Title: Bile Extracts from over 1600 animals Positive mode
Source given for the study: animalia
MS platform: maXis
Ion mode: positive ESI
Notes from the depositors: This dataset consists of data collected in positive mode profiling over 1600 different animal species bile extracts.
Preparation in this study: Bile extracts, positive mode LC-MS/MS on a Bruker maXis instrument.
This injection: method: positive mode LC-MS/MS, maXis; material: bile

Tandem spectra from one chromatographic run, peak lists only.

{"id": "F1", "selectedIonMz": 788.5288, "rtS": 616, "peaks": {"184.074": 999,"164.009": 376,"647.502": 201,"788.519": 175,"167.980": 149,"745.473": 135,"226.957": 135,"135.003": 109,"120.965": 107,"185.078": 102,"785.412": 87,"421.245": 84,"625.487": 72,"145.995": 72,"314.995": 71,"785.477": 68,"184.024": 64,"648.500": 64}}

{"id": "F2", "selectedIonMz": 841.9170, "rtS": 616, "peaks": {"841.916": 999,"226.954": 240,"362.921": 110,"430.906": 84,"839.682": 77,"784.465": 52,"785.489": 47,"839.615": 46,"554.354": 45,"158.967": 42,"566.884": 35,"135.004": 33,"838.538": 33,"186.117": 31,"778.543": 31,"561.513": 29,"839.172": 29,"496.312": 28}}

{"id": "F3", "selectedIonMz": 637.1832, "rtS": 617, "peaks": {"226.949": 999,"283.261": 367,"158.966": 350,"311.288": 301,"362.909": 109,"294.937": 87,"312.282": 85,"299.121": 55,"430.844": 51,"227.954": 47,"264.258": 46,"226.902": 46,"359.135": 45,"297.097": 45,"238.095": 43,"284.263": 41,"298.026": 41,"365.135": 41}}

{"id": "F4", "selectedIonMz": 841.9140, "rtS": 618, "peaks": {"841.920": 999,"226.949": 136,"362.918": 69,"430.896": 61,"430.923": 57,"839.667": 43,"294.942": 38,"273.184": 38,"438.277": 32,"840.182": 28,"784.490": 28,"785.483": 28,"776.457": 28,"409.269": 28,"838.647": 24,"226.914": 23,"158.961": 22,"467.301": 21}}

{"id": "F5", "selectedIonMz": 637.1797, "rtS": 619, "peaks": {"226.951": 999,"158.965": 301,"283.260": 264,"311.291": 231,"294.944": 102,"284.261": 85,"362.919": 85,"227.953": 75,"430.912": 52,"635.406": 48,"635.481": 47,"365.119": 45,"635.167": 43,"635.538": 37,"364.990": 36,"634.579": 34,"315.009": 33,"635.120": 31}}

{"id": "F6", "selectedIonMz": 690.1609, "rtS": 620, "peaks": {"690.160": 999,"226.952": 155,"361.021": 140,"216.922": 131,"686.641": 127,"239.099": 105,"687.630": 91,"357.069": 86,"225.042": 85,"359.022": 81,"421.241": 80,"362.026": 71,"167.056": 70,"365.129": 69,"432.087": 61,"240.091": 55,"686.438": 55,"222.081": 53}}

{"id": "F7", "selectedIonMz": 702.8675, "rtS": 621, "peaks": {"226.951": 999,"184.075": 515,"158.966": 291,"365.128": 120,"216.926": 80,"135.001": 56,"422.243": 52,"185.076": 51,"700.659": 37,"224.983": 33,"363.927": 33,"635.516": 31,"430.917": 30,"299.315": 29,"158.920": 29,"294.937": 28,"223.048": 28,"362.924": 28}}

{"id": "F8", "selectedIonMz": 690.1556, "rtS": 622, "peaks": {"690.159": 999,"687.642": 108,"361.025": 97,"239.094": 85,"686.632": 77,"226.950": 73,"362.014": 65,"241.092": 60,"227.040": 57,"431.081": 57,"359.026": 54,"216.925": 54,"226.040": 50,"167.055": 50,"421.226": 48,"360.032": 47,"357.066": 45,"358.055": 43}}

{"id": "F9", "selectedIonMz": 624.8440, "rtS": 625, "peaks": {"622.031": 999,"226.953": 245,"216.923": 187,"623.026": 157,"421.224": 132,"158.965": 117,"540.018": 78,"200.950": 67,"218.927": 59,"352.901": 54,"477.997": 44,"541.008": 41,"321.143": 39,"422.241": 39,"217.936": 38,"622.571": 30,"420.885": 28,"125.997": 27}}

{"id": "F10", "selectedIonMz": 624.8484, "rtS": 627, "peaks": {"622.032": 999,"226.951": 359,"421.237": 201,"623.041": 200,"216.920": 199,"158.963": 145,"621.937": 102,"218.920": 84,"226.921": 67,"621.869": 64,"540.003": 51,"477.982": 49,"475.993": 46,"294.936": 39,"321.144": 35,"622.848": 34,"422.253": 32,"422.215": 32}}

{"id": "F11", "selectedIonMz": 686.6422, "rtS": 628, "peaks": {"686.639": 999,"359.026": 438,"225.045": 286,"239.095": 199,"421.233": 186,"167.056": 185,"226.951": 161,"301.216": 150,"429.078": 149,"226.036": 145,"356.068": 137,"360.026": 135,"617.481": 130,"355.061": 123,"319.223": 120,"216.914": 108,"299.057": 106,"134.998": 106}}

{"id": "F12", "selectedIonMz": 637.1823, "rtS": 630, "peaks": {"226.952": 999,"158.963": 294,"283.265": 267,"311.289": 184,"294.940": 142,"284.261": 83,"312.284": 73,"362.921": 54,"365.136": 53,"299.133": 49,"228.951": 48,"226.904": 39,"301.122": 39,"430.913": 38,"311.240": 33,"421.211": 31,"227.956": 28,"304.996": 28}}

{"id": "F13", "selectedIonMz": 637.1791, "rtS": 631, "peaks": {"226.950": 999,"311.294": 246,"158.962": 234,"283.262": 227,"362.927": 126,"430.904": 77,"421.234": 63,"365.115": 56,"294.938": 55,"294.918": 54,"283.226": 50,"312.295": 50,"438.272": 47,"284.269": 42,"227.954": 40,"285.268": 40,"228.952": 36,"162.054": 34}}

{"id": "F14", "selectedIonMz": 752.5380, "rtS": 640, "peaks": {"616.564": 999,"709.378": 465,"617.567": 364,"711.380": 333,"710.382": 252,"712.378": 158,"686.642": 90,"618.567": 81,"184.074": 45,"146.986": 45,"711.282": 42,"421.225": 39,"616.390": 39,"226.957": 34,"709.209": 32,"713.405": 32,"687.639": 29,"693.324": 29}}

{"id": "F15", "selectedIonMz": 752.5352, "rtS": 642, "peaks": {"709.377": 999,"616.560": 687,"711.379": 551,"710.379": 452,"617.567": 364,"712.371": 290,"686.641": 102,"713.399": 75,"709.243": 65,"618.571": 60,"710.270": 48,"616.397": 47,"711.222": 46,"750.405": 43,"226.944": 43,"712.240": 42,"146.982": 37,"216.917": 37}}

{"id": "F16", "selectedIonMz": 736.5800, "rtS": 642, "peaks": {"668.593": 999,"669.597": 415,"421.235": 210,"670.599": 156,"321.139": 66,"422.239": 65,"421.160": 59,"135.001": 56,"734.600": 47,"668.452": 45,"733.614": 44,"184.069": 42,"337.237": 40,"669.489": 33,"244.973": 30,"226.944": 30,"734.458": 27,"665.576": 26}}

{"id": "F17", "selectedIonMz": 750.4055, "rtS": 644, "peaks": {"709.379": 999,"711.377": 511,"710.380": 457,"616.558": 435,"712.377": 174,"421.230": 137,"617.559": 102,"709.218": 66,"693.366": 50,"135.004": 46,"385.268": 45,"146.979": 44,"226.957": 42,"686.646": 36,"695.365": 34,"184.076": 30,"713.377": 30,"709.144": 28}}

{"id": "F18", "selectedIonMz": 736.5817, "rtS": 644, "peaks": {"668.588": 999,"669.596": 457,"421.228": 220,"669.521": 124,"670.596": 118,"422.230": 80,"226.948": 70,"321.135": 62,"184.070": 45,"337.216": 30,"158.953": 29,"667.566": 29,"733.622": 29,"221.059": 27,"337.254": 25,"270.966": 24,"691.513": 22}}

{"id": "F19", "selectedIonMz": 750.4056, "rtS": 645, "peaks": {"709.370": 999,"711.376": 751,"616.561": 502,"710.380": 460,"712.399": 189,"421.226": 159,"712.345": 150,"270.970": 109,"617.562": 104,"709.252": 94,"422.224": 80,"686.639": 78,"226.957": 74,"686.566": 72,"711.262": 64,"134.999": 60,"385.268": 58,"423.248": 57}}

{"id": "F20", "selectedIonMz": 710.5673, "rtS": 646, "peaks": {"642.576": 999,"643.577": 427,"644.592": 131,"158.964": 79,"643.473": 78,"226.945": 64,"421.237": 58,"365.133": 58,"510.280": 55,"642.412": 47,"642.361": 46,"216.916": 45,"707.597": 42,"644.461": 38,"176.059": 36,"645.595": 32,"421.195": 31,"371.211": 31}}

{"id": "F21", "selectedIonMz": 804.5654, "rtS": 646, "peaks": {"668.590": 999,"184.075": 465,"669.581": 417,"226.949": 342,"146.981": 318,"619.476": 201,"743.482": 163,"270.984": 150,"620.464": 121,"621.478": 118,"802.531": 110,"747.487": 109,"670.612": 107,"421.241": 104,"743.432": 94,"744.491": 81,"670.570": 75,"362.914": 59}}

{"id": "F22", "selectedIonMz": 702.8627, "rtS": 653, "peaks": {"226.951": 999,"158.967": 261,"184.075": 242,"294.932": 86,"421.228": 80,"362.928": 79,"365.136": 52,"321.147": 50,"699.537": 42,"185.079": 40,"227.956": 36,"275.181": 34,"135.001": 33,"430.915": 33,"700.647": 32,"162.042": 31,"191.964": 25,"632.535": 24}}

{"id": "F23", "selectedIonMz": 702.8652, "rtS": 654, "peaks": {"226.950": 999,"158.965": 221,"184.069": 166,"365.139": 61,"294.941": 61,"362.925": 60,"185.077": 51,"430.902": 51,"184.039": 40,"421.196": 37,"421.239": 36,"176.066": 32,"362.877": 32,"699.642": 31,"205.193": 28,"227.956": 27,"218.776": 25,"321.098": 25}}

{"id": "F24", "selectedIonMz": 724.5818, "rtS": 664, "peaks": {"656.592": 999,"657.596": 481,"685.431": 181,"658.593": 153,"686.412": 91,"226.952": 70,"542.486": 68,"656.486": 52,"135.000": 51,"724.580": 42,"146.982": 41,"666.450": 39,"543.498": 37,"176.067": 36,"660.588": 36,"421.218": 35,"687.455": 34,"721.460": 32}}

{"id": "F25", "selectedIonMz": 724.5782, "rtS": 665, "peaks": {"656.591": 999,"657.598": 524,"685.436": 345,"686.435": 261,"542.492": 165,"146.980": 123,"658.576": 122,"656.471": 99,"721.591": 76,"656.414": 75,"687.433": 69,"666.482": 63,"657.432": 58,"653.547": 53,"247.016": 51,"658.509": 50,"660.564": 48,"721.395": 47}}

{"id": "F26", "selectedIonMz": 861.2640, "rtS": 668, "peaks": {"861.266": 999,"226.948": 234,"792.496": 97,"158.960": 91,"793.498": 88,"657.597": 72,"725.561": 56,"409.260": 54,"554.358": 51,"656.593": 47,"857.593": 47,"227.940": 44,"496.316": 40,"791.539": 40,"525.351": 40,"795.556": 40,"794.576": 39,"421.222": 37}}

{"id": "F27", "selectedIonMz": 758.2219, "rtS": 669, "peaks": {"299.059": 999,"359.024": 737,"167.055": 597,"239.093": 581,"415.030": 386,"300.060": 338,"184.073": 330,"225.042": 299,"355.072": 262,"360.026": 195,"344.973": 178,"281.053": 173,"301.057": 148,"421.225": 147,"361.022": 143,"429.088": 140,"503.108": 132,"356.065": 120}}

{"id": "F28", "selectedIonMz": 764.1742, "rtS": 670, "peaks": {"764.179": 999,"421.232": 543,"630.577": 177,"301.058": 173,"226.951": 115,"167.056": 108,"299.052": 96,"361.026": 91,"321.142": 85,"422.218": 74,"359.022": 73,"360.023": 70,"422.248": 66,"357.062": 64,"365.130": 60,"621.476": 60,"300.031": 60,"415.044": 57}}

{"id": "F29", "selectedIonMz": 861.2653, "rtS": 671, "peaks": {"861.263": 999,"226.945": 191,"792.483": 71,"794.552": 69,"158.965": 67,"726.558": 52,"793.505": 45,"273.193": 43,"727.564": 40,"725.566": 39,"438.281": 38,"795.535": 38,"656.592": 35,"666.476": 33,"409.267": 32,"314.993": 29,"380.242": 28,"798.512": 27}}

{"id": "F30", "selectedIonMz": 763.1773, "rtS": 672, "peaks": {"763.178": 999,"421.232": 532,"299.063": 290,"300.065": 219,"167.055": 156,"301.061": 143,"226.952": 134,"359.030": 131,"225.042": 121,"239.091": 117,"361.024": 90,"184.074": 86,"422.238": 81,"416.035": 80,"241.101": 66,"360.007": 66,"357.060": 66,"240.097": 59}}

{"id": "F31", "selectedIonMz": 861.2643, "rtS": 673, "peaks": {"861.263": 999,"226.953": 141,"158.966": 93,"725.566": 60,"794.571": 53,"792.493": 47,"438.751": 37,"793.480": 36,"641.434": 35,"351.218": 34,"421.222": 31,"859.586": 30,"247.831": 29,"656.601": 28,"796.561": 28,"857.682": 28,"795.587": 27,"273.182": 26}}

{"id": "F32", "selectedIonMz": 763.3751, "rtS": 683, "peaks": {"421.227": 999,"226.950": 252,"422.238": 184,"184.069": 105,"321.143": 88,"421.142": 80,"621.462": 66,"226.916": 61,"164.004": 60,"321.092": 53,"162.982": 52,"365.124": 48,"146.979": 46,"761.621": 38,"203.172": 34,"300.063": 34,"417.023": 34,"121.103": 33}}

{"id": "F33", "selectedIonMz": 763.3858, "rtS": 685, "peaks": {"421.232": 999,"184.074": 270,"422.233": 178,"226.947": 116,"321.140": 105,"322.145": 102,"226.920": 93,"216.926": 91,"423.238": 69,"164.013": 67,"270.979": 61,"365.146": 61,"625.543": 56,"185.076": 54,"621.473": 54,"203.042": 43,"626.523": 40,"186.081": 40}}

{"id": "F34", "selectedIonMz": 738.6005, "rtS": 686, "peaks": {"670.609": 999,"671.614": 467,"672.603": 165,"421.230": 76,"421.199": 44,"670.429": 31,"321.141": 23,"422.238": 21}}

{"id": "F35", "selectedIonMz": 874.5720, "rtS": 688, "peaks": {"226.950": 999,"158.965": 945,"670.604": 399,"671.606": 149,"619.466": 50,"672.616": 45,"227.939": 40,"803.490": 39,"226.899": 38,"670.474": 32,"146.982": 29,"806.609": 27,"806.565": 26,"871.666": 26,"810.472": 25,"670.422": 24,"599.493": 24,"871.616": 22}}

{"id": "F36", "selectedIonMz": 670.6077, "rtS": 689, "peaks": {"670.607": 999,"311.294": 6}}

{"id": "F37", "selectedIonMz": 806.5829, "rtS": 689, "peaks": {"670.607": 999,"671.608": 432,"672.612": 123,"184.073": 96,"146.979": 45}}

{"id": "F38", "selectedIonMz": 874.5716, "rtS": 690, "peaks": {"226.951": 999,"158.963": 858,"670.605": 257,"671.604": 144,"146.981": 50,"227.959": 38,"745.495": 35,"672.609": 34,"670.505": 29,"804.529": 24,"159.966": 23,"872.702": 21}}

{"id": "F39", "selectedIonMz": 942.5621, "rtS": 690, "peaks": {"226.950": 999,"158.963": 345,"670.606": 185,"294.933": 92,"671.626": 87,"672.610": 25}}

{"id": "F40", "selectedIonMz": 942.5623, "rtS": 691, "peaks": {"226.951": 999,"158.963": 343,"294.940": 130,"670.605": 126,"671.619": 103,"227.958": 43,"226.895": 32,"879.770": 24,"670.496": 21}}

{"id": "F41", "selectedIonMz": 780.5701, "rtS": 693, "peaks": {"644.594": 999,"645.602": 533,"184.073": 380,"146.981": 144,"646.599": 135,"597.477": 67,"721.475": 60,"421.227": 56,"184.041": 41,"646.542": 41,"722.487": 40,"778.529": 34,"644.352": 33,"723.498": 33,"226.946": 33,"185.079": 32,"465.240": 32,"135.004": 30}}

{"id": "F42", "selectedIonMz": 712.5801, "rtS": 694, "peaks": {"644.594": 999,"645.597": 502,"646.607": 126,"644.483": 101,"645.453": 30}}

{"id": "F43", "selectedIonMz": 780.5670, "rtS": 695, "peaks": {"644.591": 999,"645.597": 471,"184.071": 172,"146.978": 140,"646.591": 126,"644.492": 125,"721.453": 42,"575.499": 39,"644.415": 34,"597.476": 29,"595.459": 28,"164.996": 27,"598.468": 27,"646.498": 25,"645.448": 25,"647.598": 24,"104.106": 23,"644.365": 23}}

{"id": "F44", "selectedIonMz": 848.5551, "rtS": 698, "peaks": {"158.963": 999,"226.950": 830,"644.586": 290,"645.600": 137,"146.982": 104,"780.551": 90,"597.467": 87,"226.888": 61,"646.616": 61,"227.946": 43,"595.453": 43,"421.228": 39,"576.509": 39,"228.955": 35,"577.540": 35,"780.485": 35,"644.479": 34}}

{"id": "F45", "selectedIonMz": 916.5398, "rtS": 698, "peaks": {"226.951": 999,"158.959": 372,"644.600": 160,"294.929": 83,"645.601": 55,"914.215": 51,"146.981": 47,"913.220": 41,"913.741": 36,"644.508": 36,"914.135": 36,"912.221": 36,"781.609": 25,"252.982": 24,"780.523": 24,"227.950": 24,"666.595": 24,"782.572": 23}}

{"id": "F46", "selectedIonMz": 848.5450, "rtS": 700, "peaks": {"158.963": 999,"226.950": 643,"644.603": 387,"645.602": 113,"597.483": 102,"780.525": 86,"645.497": 72,"721.481": 69,"421.236": 67,"670.614": 67,"645.554": 62,"553.362": 58,"167.981": 54,"845.654": 44,"229.014": 41}}

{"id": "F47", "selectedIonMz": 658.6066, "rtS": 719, "peaks": {"658.601": 999,"134.999": 76,"421.229": 67,"158.959": 66,"656.601": 59,"181.089": 58,"655.579": 55,"403.351": 50,"283.281": 48}}

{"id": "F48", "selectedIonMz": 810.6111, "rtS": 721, "peaks": {"184.072": 999,"146.981": 382,"270.974": 163,"226.950": 117,"158.967": 114,"810.621": 112,"751.537": 103,"628.539": 95,"672.610": 95,"627.532": 93,"625.513": 87,"164.993": 75,"752.531": 71,"606.541": 64,"673.643": 61,"135.001": 57,"530.259": 54,"672.553": 54}}

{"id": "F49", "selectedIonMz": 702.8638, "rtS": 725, "peaks": {"226.951": 999,"184.072": 584,"158.964": 283,"365.140": 119,"700.659": 115,"294.943": 105,"362.923": 64,"362.881": 48,"421.238": 44,"135.001": 40,"422.216": 38,"227.956": 36,"430.918": 36,"184.034": 36,"185.071": 32,"159.966": 27,"228.953": 26,"700.539": 26}}

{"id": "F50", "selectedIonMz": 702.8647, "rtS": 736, "peaks": {"226.951": 999,"184.073": 610,"158.963": 217,"362.925": 133,"430.913": 63,"227.958": 40,"294.939": 36,"185.075": 29}}

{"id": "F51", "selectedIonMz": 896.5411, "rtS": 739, "peaks": {"828.551": 999,"146.980": 777,"645.484": 653,"829.552": 623,"769.477": 570,"646.485": 334,"770.472": 322,"226.946": 291,"623.509": 244,"336.919": 151,"830.531": 151,"829.471": 126,"647.490": 111,"420.898": 96,"158.968": 90,"771.476": 88,"362.920": 87,"769.365": 84}}

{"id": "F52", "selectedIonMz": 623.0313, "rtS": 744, "peaks": {"623.030": 999,"540.006": 906,"477.993": 417,"558.022": 313,"475.994": 266,"455.981": 235,"415.970": 206,"413.974": 205,"393.969": 200,"331.951": 138,"477.919": 97,"351.956": 95,"541.005": 94,"245.937": 85,"291.936": 82,"457.987": 78,"353.952": 72,"289.941": 70}}

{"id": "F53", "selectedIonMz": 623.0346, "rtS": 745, "peaks": {"540.004": 999,"623.031": 874,"477.991": 362,"558.015": 280,"455.983": 201,"475.994": 191,"393.968": 177,"541.010": 132,"415.974": 110,"351.964": 92,"289.938": 91,"413.982": 91,"331.952": 80,"353.957": 63,"391.967": 62,"329.951": 58,"478.995": 58,"291.938": 56}}

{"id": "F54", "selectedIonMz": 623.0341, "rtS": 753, "peaks": {"540.005": 999,"623.033": 866,"477.987": 381,"558.015": 248,"475.995": 224,"393.969": 222,"455.985": 161,"331.956": 145,"415.973": 122,"541.009": 116,"413.977": 107,"289.943": 80,"457.976": 78,"351.958": 71,"478.987": 55,"559.026": 50,"353.952": 50,"269.940": 50}}

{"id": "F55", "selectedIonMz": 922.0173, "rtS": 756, "peaks": {"301.139": 999,"922.017": 819,"302.140": 214,"622.044": 71,"301.066": 58,"303.151": 38,"421.245": 37,"789.953": 36,"643.991": 36,"621.965": 32,"621.896": 28,"677.917": 26,"818.803": 26,"301.200": 25,"284.925": 24,"342.143": 24,"764.895": 24,"899.713": 23}}

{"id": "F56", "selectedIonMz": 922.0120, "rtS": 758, "peaks": {"922.018": 999,"301.141": 878,"302.147": 113,"644.012": 61,"790.027": 51,"622.035": 49,"677.978": 42,"621.990": 35,"655.834": 35,"434.976": 30,"262.955": 28,"302.043": 27,"301.054": 27,"638.257": 27,"855.195": 26,"751.271": 26,"659.761": 25,"758.221": 25}}

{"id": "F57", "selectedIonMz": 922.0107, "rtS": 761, "peaks": {"922.013": 999,"301.141": 517,"302.147": 74,"644.003": 53,"622.024": 34,"790.004": 28,"302.089": 27,"303.157": 26,"301.071": 25,"789.950": 22,"737.909": 20,"800.400": 19,"303.206": 19,"489.148": 18,"382.414": 17,"643.885": 16,"405.153": 15,"607.798": 15}}

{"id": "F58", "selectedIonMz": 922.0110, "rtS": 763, "peaks": {"922.016": 999,"301.140": 595,"302.141": 119,"134.997": 28,"644.028": 27,"566.895": 25,"352.225": 22,"677.970": 22,"789.993": 21,"565.940": 21,"622.014": 21,"303.144": 20,"538.859": 20,"504.871": 19,"606.717": 18,"621.951": 18,"856.863": 17,"566.979": 17}}

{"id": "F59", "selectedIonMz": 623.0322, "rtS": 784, "peaks": {"540.005": 999,"623.032": 848,"477.990": 394,"558.017": 353,"393.971": 247,"475.995": 238,"455.989": 204,"413.975": 158,"415.973": 141,"331.954": 118,"541.008": 115,"351.958": 92,"289.941": 67,"457.983": 61,"290.929": 47,"291.939": 46,"287.946": 44,"353.952": 42}}

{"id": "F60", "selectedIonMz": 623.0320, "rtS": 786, "peaks": {"540.007": 999,"623.030": 926,"477.990": 420,"558.018": 347,"475.994": 248,"393.970": 244,"455.989": 231,"415.974": 146,"413.977": 144,"541.010": 134,"331.953": 126,"351.961": 103,"289.945": 78,"457.982": 67,"373.963": 56,"287.946": 54,"353.955": 54,"291.937": 53}}
